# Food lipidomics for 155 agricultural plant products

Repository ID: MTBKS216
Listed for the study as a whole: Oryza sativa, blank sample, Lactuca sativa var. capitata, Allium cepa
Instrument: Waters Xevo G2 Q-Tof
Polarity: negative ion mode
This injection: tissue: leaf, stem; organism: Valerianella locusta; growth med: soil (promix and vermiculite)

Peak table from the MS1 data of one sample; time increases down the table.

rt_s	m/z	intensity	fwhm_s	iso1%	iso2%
163	134.035	2.2e2	4	-	-
163	953.594	2.2e2	1	-	-
163	635.388	2.0e2	3	-	-
163	1003.534	7.5e2	2	-	-
163	695.472	5.9e2	2	-	-
163	761.267	3.3e2	2	-	-
163	874.559	2.3e2	1	-	-
163	987.542	8.9e2	4	-	-
163	1127.551	2.5e2	2	-	-
163	822.465	2.2e2	2	-	-
163	952.578	8.3e2	2	-	-
163	849.503	7.4e2	2	47	-
163	255.819	7.1e2	2	-	-
163	805.481	4.5e2	3	-	-
164	762.497	4.7e2	1	-	-
164	854.520	4.5e2	5	-	-
164	859.464	4.0e2	2	57	-
164	257.820	3.6e2	2	-	-
164	833.517	2.2e2	2	-	-
164	134.039	2.2e2	3	-	-
164	846.499	2.1e2	3	-	-
164	693.446	1.8e2	3	-	-
164	320.718	3.6e2	4	-	-
164	353.089	2.2e2	2	-	-
164	696.478	4.1e2	3	-	-
164	816.468	2.3e2	2	-	-
165	949.556	6.1e2	2	-	-
165	848.528	5.0e2	3	-	-
165	669.441	3.9e2	2	-	-
165	874.544	3.0e2	2	-	-
165	123.059	2.5e2	4	-	-
165	831.493	5.7e2	2	38	-
165	195.815	4.5e2	5	-	-
165	261.892	3.2e2	2	-	-
165	795.460	2.4e2	2	-	-
165	886.548	3.3e2	1	-	-
166	101.934	2.7e2	6	-	-
166	847.494	6.7e2	5	-	-
166	762.482	8.6e2	3	-	-
166	671.465	8.4e2	2	-	-
166	221.843	6.4e2	7	-	-
166	199.806	5.2e2	3	-	-
166	697.479	3.6e2	4	-	-
166	860.413	3.1e2	3	-	-
166	162.836	2.0e2	2	-	-
166	858.447	3.8e2	2	-	-
167	859.435	4.5e2	4	-	-
167	829.478	4.1e2	3	-	-
167	830.497	3.9e2	2	-	-
167	848.519	7.8e2	3	-	-
167	833.524	4.3e2	3	-	-
167	996.557	1.9e2	2	-	-
167	839.534	3.4e2	3	-	-
168	773.469	6.0e2	2	-	-
168	849.537	4.2e2	2	-	-
168	123.057	3.6e2	2	-	-
168	144.882	3.3e2	2	-	-
168	695.462	4.7e2	5	-	-
168	944.576	3.7e2	3	-	-
168	859.457	2.9e2	4	-	-
168	322.718	3.1e2	2	-	-
168	828.507	3.1e2	1	-	-
168	858.555	6.4e2	3	-	-
168	755.453	6.2e2	5	-	-
168	863.493	4.0e2	3	-	-
169	918.558	3.0e2	3	-	-
169	174.956	5.5e2	2	-	-
169	799.481	4.1e2	2	-	-
169	696.475	3.4e2	4	-	-
169	263.891	2.4e2	1	-	-
170	669.462	4.5e2	2	-	-
170	144.881	8.9e2	2	-	-
170	927.567	3.7e2	2	-	-
170	864.522	4.9e2	2	-	-
170	160.845	2.7e2	3	-	-
170	854.513	2.5e2	1	-	-
170	113.000	2.4e2	2	-	-
170	921.469	2.9e2	1	-	-
171	830.528	4.9e2	2	-	-
171	829.509	2.8e2	1	-	-
171	673.484	1.8e2	2	-	-
171	838.528	7.4e2	3	-	-
171	997.573	4.4e2	6	-	-
171	137.009	2.1e2	7	-	-
171	973.559	4.0e2	3	-	-
171	757.481	4.0e2	2	-	-
171	261.893	3.1e2	3	-	-
171	928.612	2.9e2	2	-	-
171	155.869	1.9e2	3	-	-
172	255.827	2.6e2	2	-	-
172	219.849	7.3e2	4	-	-
172	809.513	5.1e2	3	-	-
172	830.515	4.2e2	2	-	-
172	695.467	8.1e2	4	-	-
172	669.449	5.6e2	3	-	-
172	910.588	2.8e2	3	-	-
172	839.525	2.5e2	6	-	-
172	918.558	2.2e2	4	-	-
173	759.479	6.0e2	3	-	-
173	384.163	5.7e2	5	-	-
173	864.576	5.0e2	4	-	-
173	697.471	2.5e2	6	-	-
173	356.165	2.2e2	3	-	-
173	134.865	2.1e2	5	-	-
173	162.837	1.9e2	2	-	-
173	954.496	7.3e2	3	-	-
173	199.803	5.1e2	3	-	-
174	199.808	4.3e2	6	-	-
174	853.534	2.1e2	4	-	-
174	671.465	7.7e2	2	-	-
174	955.488	4.6e2	3	-	-
175	823.531	8.4e2	3	-	-
175	134.038	1.9e2	3	-	-
176	965.480	6.2e2	2	-	-
176	765.451	3.2e2	3	-	-
176	775.492	7.1e2	4	-	-
176	869.514	4.6e2	2	-	-
176	890.531	2.6e2	2	-	-
176	998.586	1.9e2	3	-	-
177	843.491	6.9e2	4	-	-
177	965.494	6.9e2	3	44	-
177	513.315	2.5e2	3	-	-
177	527.288	2.3e2	3	-	-
177	845.504	1.9e2	3	-	-
177	823.489	5.8e2	5	-	-
177	887.493	5.8e2	4	-	-
177	160.844	2.3e2	2	-	-
177	137.016	1.8e2	3	-	-
177	833.497	8.2e2	3	-	-
177	109.040	7.4e2	5	-	-
177	807.512	6.2e2	2	-	-
177	671.454	5.4e2	2	-	-
177	951.492	3.3e2	1	-	-
177	107.026	2.9e2	2	-	-
177	514.311	2.0e2	2	-	-
177	833.512	8.7e2	5	65	-
177	902.581	3.9e2	2	-	-
177	904.502	3.8e2	2	-	-
178	949.507	8.1e2	3	-	-
178	903.486	7.0e2	3	-	-
178	768.492	5.2e2	2	-	-
178	888.496	3.4e2	2	-	-
178	783.488	3.2e2	3	-	-
178	124.053	3.0e2	2	-	-
178	116.925	2.7e2	2	-	-
178	353.092	2.4e2	7	-	-
178	605.406	2.3e2	4	-	-
178	791.538	2.0e2	2	-	-
178	219.848	7.3e2	7	-	-
178	281.253	4.8e2	1	-	-
178	887.474	4.5e2	3	-	-
178	926.522	4.2e2	4	60	-
178	783.504	2.8e2	2	-	-
178	513.310	2.0e2	2	-	-
178	829.524	3.9e2	2	-	-
178	101.935	2.2e2	8	-	-
178	735.431	2.0e2	2	-	-
178	830.522	5.6e2	2	-	-
178	807.498	3.7e2	2	-	-
178	860.550	3.5e2	1	-	-
179	832.537	6.3e2	2	-	-
179	757.461	4.0e2	2	-	-
179	874.538	2.6e2	4	-	-
179	197.808	8.3e2	7	-	-
179	910.573	2.0e2	3	-	-
180	159.979	4.1e2	4	-	-
180	696.477	3.7e2	3	-	-
180	221.846	7.1e2	8	-	-
180	967.535	3.0e2	3	-	-
180	900.556	2.0e2	3	-	-
180	199.805	6.3e2	2	-	-
180	144.882	3.0e2	2	-	-
180	142.883	4.1e2	3	-	-
180	768.479	1.9e2	2	-	-
181	819.457	8.1e2	3	62	-
182	833.523	4.1e2	4	-	-
182	669.454	5.4e2	3	-	-
182	965.581	3.1e2	1	-	-
182	761.499	2.8e2	6	-	-
182	106.042	2.6e2	6	-	-
182	822.536	3.0e2	2	-	-
182	884.584	4.3e2	2	-	-
182	696.468	2.8e2	4	68	-
182	635.394	2.4e2	2	-	-
183	823.468	5.7e2	4	73	-
183	832.535	5.1e2	2	-	-
183	929.602	3.0e2	4	-	-
183	136.052	2.0e2	6	-	-
183	866.598	5.6e2	3	67	-
183	998.556	3.4e2	1	-	-
183	936.587	2.9e2	2	-	-
183	737.446	6.2e2	4	-	-
183	975.593	4.3e2	4	78	-
183	322.716	4.2e2	6	-	-
183	1061.521	2.4e2	3	-	-
183	809.504	2.3e2	3	-	-
183	645.421	1.9e2	3	-	-
184	928.578	5.7e2	3	-	-
184	945.581	3.9e2	5	-	-
184	861.551	3.8e2	4	-	-
184	958.613	2.3e2	5	-	-
184	144.879	2.2e2	3	-	-
184	872.566	1.9e2	5	-	-
184	811.518	7.8e2	3	-	-
184	671.467	6.9e2	10	-	-
184	101.935	3.7e2	3	-	-
184	884.566	3.2e2	5	-	-
185	956.529	8.4e2	4	-	-
185	866.584	6.6e2	5	-	-
185	750.482	4.4e2	5	-	-
185	199.808	3.6e2	4	-	-
186	940.527	8.7e2	4	-	-
186	353.094	2.6e2	4	-	-
186	771.472	2.0e2	4	-	-
186	939.541	8.2e2	3	-	-
186	840.544	4.8e2	5	-	-
186	951.535	3.8e2	3	-	-
186	137.010	3.5e2	5	-	-
187	839.527	6.6e2	3	-	-
187	833.542	3.7e2	5	-	-
187	878.584	3.1e2	4	-	-
187	912.598	2.3e2	3	-	-
187	900.598	2.0e2	7	-	-
187	839.540	7.5e2	3	-	-
187	142.883	7.0e2	2	-	-
187	836.534	6.6e2	3	65	-
187	853.534	3.9e2	5	-	-
187	177.902	1.9e2	2	-	-
188	817.547	4.5e2	11	-	-
189	611.397	6.3e2	4	-	-
189	926.572	4.0e2	2	-	-
189	946.612	3.7e2	2	-	-
189	744.485	2.4e2	5	-	-
189	693.449	1.8e2	4	-	-
190	816.538	5.0e2	7	-	-
190	257.824	3.1e2	4	-	-
190	116.932	2.7e2	4	-	-
191	884.577	3.5e2	6	-	-
191	194.084	2.4e2	6	-	-
191	906.475	1.9e2	3	-	-
191	910.580	5.2e2	12	-	-
192	838.740	5.2e2	3	-	-
192	906.623	2.9e2	8	63	-
192	144.884	2.8e2	27	-	-
193	322.716	4.9e2	10	-	-
193	697.438	3.9e2	4	-	-
194	781.457	7.9e2	7	-	-
194	1006.532	5.4e2	7	-	-
195	910.565	7.8e2	5	-	-
195	1022.561	7.2e2	5	-	-
195	159.977	5.1e2	8	-	-
197	805.476	5.8e2	10	-	-
197	541.397	4.7e2	8	-	-
197	324.716	2.8e2	10	-	-
199	815.495	7.4e2	6	-	-
199	755.449	7.2e2	10	67	-
199	123.056	2.8e2	14	-	-
199	759.484	2.8e2	6	-	-
200	583.407	7.2e2	6	-	-
200	768.451	5.2e2	5	-	-
200	796.508	2.2e2	7	-	-
201	806.470	4.7e2	5	-	-
201	707.458	3.1e2	6	-	-
201	843.513	2.4e2	6	-	-
202	320.718	4.8e2	4	-	-
202	923.577	2.6e2	5	-	-
203	969.556	7.5e2	9	-	-
204	887.594	4.9e2	5	-	-
204	660.443	2.4e2	5	-	-
205	297.280	6.2e2	5	-	-
205	712.497	5.6e2	5	-	-
205	971.575	3.3e2	16	-	-
205	679.442	3.1e2	5	-	-
206	999.551	5.0e2	9	-	-
206	974.582	2.0e2	5	-	-
207	1000.591	1.8e2	4	-	-
208	835.511	5.3e2	8	-	-
208	1475.971	4.2e2	7	-	-
208	142.883	3.4e2	12	-	-
208	885.500	1.9e2	8	-	-
214	1096.564	4.5e2	9	-	-
216	1506.002	2.0e2	15	-	-
218	1480.977	6.1e2	9	-	-
218	144.879	4.2e2	17	-	-
219	911.570	3.3e2	9	-	-
221	1097.579	3.3e2	9	-	-
221	485.282	2.1e2	15	-	-
223	1456.002	4.5e2	12	-	-
223	889.387	2.8e2	17	-	-
227	757.513	5.0e2	8	-	-
229	764.532	7.1e2	10	-	-
229	671.471	6.5e2	14	-	-
229	771.519	3.2e2	14	-	-
231	1444.013	5.1e2	8	-	-
233	850.559	4.4e2	14	59	-
233	320.717	2.2e2	25	-	-
235	137.011	5.0e2	14	-	-
235	1294.019	4.7e2	10	-	-
235	1492.046	3.6e2	12	-	-
237	759.520	4.9e2	8	-	-
237	1584.135	4.2e2	12	-	-
237	860.561	3.2e2	16	-	-
239	788.551	8.2e2	12	-	-
239	1496.069	7.5e2	8	-	-
239	813.526	6.8e2	8	-	-
239	727.515	4.4e2	8	-	-
239	144.884	2.7e2	20	-	-
241	840.571	7.4e2	8	-	-
241	1521.068	6.4e2	10	-	-
241	789.535	5.4e2	17	-	-
241	279.233	2.9e2	16	-	-
243	660.465	6.6e2	9	-	-
245	100.933	7.2e2	11	-	-
245	726.518	6.3e2	11	-	-
245	810.551	3.1e2	12	-	-
247	792.518	4.1e2	13	-	-
248	751.533	8.0e2	5	-	-
249	843.570	4.8e2	7	-	-
249	902.658	3.5e2	8	-	-
249	1583.137	3.3e2	7	-	-
250	661.482	5.3e2	12	-	-
250	777.546	3.7e2	14	-	-
254	1271.032	2.0e2	8	-	-
255	1499.106	7.7e2	8	-	-
255	617.514	6.2e2	6	-	-
257	858.567	2.9e2	14	-	-
258	695.469	4.1e2	13	-	-
260	845.572	7.4e2	10	-	-
260	1498.082	4.9e2	15	-	-
260	981.522	4.6e2	14	-	-
260	686.495	3.4e2	12	-	-
260	857.591	2.4e2	7	-	-
260	739.507	1.9e2	13	-	-
262	971.529	7.5e2	9	-	-
262	837.577	6.8e2	11	-	-
265	975.531	4.9e2	12	-	-
265	1009.523	2.8e2	10	-	-
266	1093.385	6.9e2	8	76	-
266	1051.425	6.2e2	6	-	-
266	1046.541	4.5e2	8	-	-
266	977.516	4.3e2	7	-	-
267	1097.391	8.3e2	6	-	-
267	988.525	2.8e2	11	-	-
270	1019.525	8.3e2	8	-	-
270	195.812	6.5e2	10	-	-
270	199.807	4.4e2	10	-	-
270	713.505	2.7e2	6	-	-
270	1047.538	2.5e2	7	-	-
270	1038.529	2.4e2	8	-	-
271	1021.520	4.8e2	7	-	-
271	1023.535	4.4e2	7	-	-
271	1027.534	3.1e2	9	-	-
272	1029.528	3.6e2	6	-	-
272	1051.539	2.0e2	7	-	-
273	930.686	5.9e2	4	-	-
273	923.651	3.1e2	4	-	-
273	878.536	3.0e2	4	-	-
273	856.537	2.3e2	6	-	-
274	1031.537	4.9e2	6	-	-
274	1126.519	2.9e2	5	-	-
274	884.644	2.6e2	8	76	-
274	801.544	5.5e2	4	-	-
274	691.478	3.4e2	6	-	-
275	813.567	7.0e2	5	-	-
275	822.578	6.9e2	6	-	-
275	846.640	6.9e2	4	-	-
275	1067.630	6.9e2	4	-	-
275	1031.690	1.9e2	7	-	-
276	1068.616	5.8e2	5	-	-
276	847.597	4.6e2	12	-	-
276	857.597	3.1e2	3	-	-
276	714.522	3.0e2	5	-	-
277	970.663	5.3e2	7	-	-
277	1084.657	4.4e2	8	-	-
277	1033.636	3.3e2	5	-	-
277	144.879	2.8e2	8	-	-
278	671.473	6.6e2	8	-	-
278	182.837	2.3e2	10	-	-
279	820.558	8.7e2	9	-	-
279	770.570	5.7e2	4	71	-
279	812.545	5.6e2	17	-	-
279	819.576	4.2e2	6	-	-
279	833.604	4.2e2	11	-	-
279	741.465	3.8e2	9	-	-
279	159.980	2.9e2	9	-	-
280	1334.892	8.4e2	6	-	-
280	898.588	6.0e2	7	-	-
280	933.512	5.0e2	5	-	-
280	127.052	4.3e2	7	-	-
280	320.717	3.6e2	7	-	-
280	944.571	3.2e2	15	-	-
280	870.613	2.9e2	7	-	-
280	485.283	2.6e2	13	-	-
281	199.805	4.6e2	9	-	-
282	971.531	6.1e2	5	-	-
282	944.497	6.0e2	4	-	-
284	195.813	6.4e2	8	-	-
284	1019.515	4.8e2	6	-	-
284	975.524	4.6e2	5	-	-
284	1017.541	4.1e2	6	84	-
